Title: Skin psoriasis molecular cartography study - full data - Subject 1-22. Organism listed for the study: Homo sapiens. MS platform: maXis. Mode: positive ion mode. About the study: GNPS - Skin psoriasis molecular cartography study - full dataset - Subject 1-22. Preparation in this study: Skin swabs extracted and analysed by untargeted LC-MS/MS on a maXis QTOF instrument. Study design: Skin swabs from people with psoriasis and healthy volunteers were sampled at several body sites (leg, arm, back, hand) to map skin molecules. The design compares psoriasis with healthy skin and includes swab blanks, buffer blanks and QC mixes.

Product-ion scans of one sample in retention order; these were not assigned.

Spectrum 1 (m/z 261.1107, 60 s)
High, above 50% of base peak	261.1110
Mid, 10-50%	132.1021 137.0590 143.1059 167.1058 169.0848 207.1372 225.1439 244.1170
Low, below 10%	217.0827

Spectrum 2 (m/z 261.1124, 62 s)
High, above 50% of base peak	261.1130
Mid, 10-50%	123.0518 132.1023 167.1127 169.0885 191.1487 209.1586 225.1119 227.1669 245.0704

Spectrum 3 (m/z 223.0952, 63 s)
High, above 50% of base peak	223.0937
Low, below 10%	101.0584 139.0750 154.0635 161.0849 178.1248 179.0065 205.1138 206.0494 207.1348

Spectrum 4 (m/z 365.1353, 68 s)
High, above 50% of base peak	117.0906 167.0709 175.1331 183.0984 205.0933 349.2607 363.2256
Mid, 10-50%	146.0571 203.0598 329.2862

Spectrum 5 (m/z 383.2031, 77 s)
High, above 50% of base peak	183.0991 223.0944
Mid, 10-50%	223.1328 224.1006 225.1082 231.1569 367.2757
Low, below 10%	97.0727 183.1629 261.1678

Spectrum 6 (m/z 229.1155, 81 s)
High, above 50% of base peak	149.0596
Mid, 10-50%	105.0313 118.0850 132.1039 149.1014 167.0704 183.1115 211.0953 212.0987 213.1147

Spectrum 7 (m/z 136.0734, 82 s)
High, above 50% of base peak	136.0729
Mid, 10-50%	89.0629
Low, below 10%	95.0853 109.0978 117.0934 118.9409

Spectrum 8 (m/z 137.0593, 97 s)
High, above 50% of base peak	137.0622
Mid, 10-50%	102.9707 119.0843 120.9804 127.9886

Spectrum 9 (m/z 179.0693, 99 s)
High, above 50% of base peak	179.0682
Mid, 10-50%	95.0478 113.9610 119.0486 125.1010 133.0095 135.0764 143.1051 147.0471 159.1150

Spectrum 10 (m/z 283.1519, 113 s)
High, above 50% of base peak	283.1522
Mid, 10-50%	195.1447 223.0966
Low, below 10%	90.9479 125.0965 133.0863 177.1146 185.1020 209.1895 265.1432

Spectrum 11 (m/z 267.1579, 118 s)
High, above 50% of base peak	115.0743 131.0945 135.0421 145.1221 169.0524 207.0784 207.1461 231.1584 244.1203 251.1917

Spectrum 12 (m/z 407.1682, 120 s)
High, above 50% of base peak	407.1708
Mid, 10-50%	89.0626 125.0007 169.0288 213.0531 233.0747 303.0841 304.0881
Low, below 10%	209.0682 224.0997
